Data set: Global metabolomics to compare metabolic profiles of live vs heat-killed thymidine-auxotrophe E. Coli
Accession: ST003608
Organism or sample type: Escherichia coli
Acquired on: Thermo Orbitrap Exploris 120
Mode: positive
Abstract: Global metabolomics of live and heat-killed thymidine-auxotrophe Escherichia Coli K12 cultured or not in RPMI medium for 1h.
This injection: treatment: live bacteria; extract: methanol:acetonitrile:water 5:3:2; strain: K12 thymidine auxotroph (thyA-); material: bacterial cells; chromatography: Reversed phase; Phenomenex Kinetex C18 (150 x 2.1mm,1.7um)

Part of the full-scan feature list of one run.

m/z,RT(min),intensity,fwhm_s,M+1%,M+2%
74.060,4.14,9.8e4,9,-,-
110.524,4.14,8.3e4,2,-,-
78.999,4.14,6.5e4,2,-,-
82.065,4.14,4.6e4,3,-,-
121.966,4.14,4.1e4,5,-,-
105.520,4.14,1.2e5,2,-,-
126.956,4.14,8.2e4,3,-,-
318.792,4.14,6.3e4,2,-,-
303.904,4.14,5.8e4,4,-,-
174.957,4.14,5.3e4,14,-,-
308.888,4.14,4.2e4,4,-,-
100.076,4.15,2.1e5,25,-,-
104.031,4.15,1.0e5,5,-,-
69.494,4.15,5.5e4,4,-,-
78.500,4.15,4.8e4,1,-,-
69.495,4.15,4.4e4,2,-,-
98.016,4.15,2.1e5,2,-,-
91.028,4.15,1.3e5,1,-,-
200.991,4.15,1.0e5,3,-,-
139.018,4.15,6.1e4,8,-,-
238.928,4.15,5.9e4,11,-,-
163.940,4.15,5.8e4,2,-,-
121.065,4.15,5.5e4,2,-,-
92.522,4.15,5.3e4,4,-,-
173.960,4.15,5.2e4,6,-,-
231.952,4.15,5.1e4,2,-,-
158.966,4.15,4.9e4,4,-,-
303.058,4.15,4.5e4,4,-,-
168.999,4.15,3.9e4,5,-,-
295.897,4.15,3.8e4,3,-,-
119.536,4.15,1.1e6,1,-,-
101.012,4.15,6.5e4,2,-,-
213.946,4.15,5.7e4,6,-,-
210.933,4.15,5.1e4,4,-,-
101.060,4.15,4.5e4,2,-,-
96.011,4.15,4.3e4,9,-,-
263.865,4.15,4.2e4,8,-,-
116.071,4.15,4.1e4,3,-,-
226.012,4.15,3.9e4,4,-,-
143.963,4.15,3.4e4,3,-,-
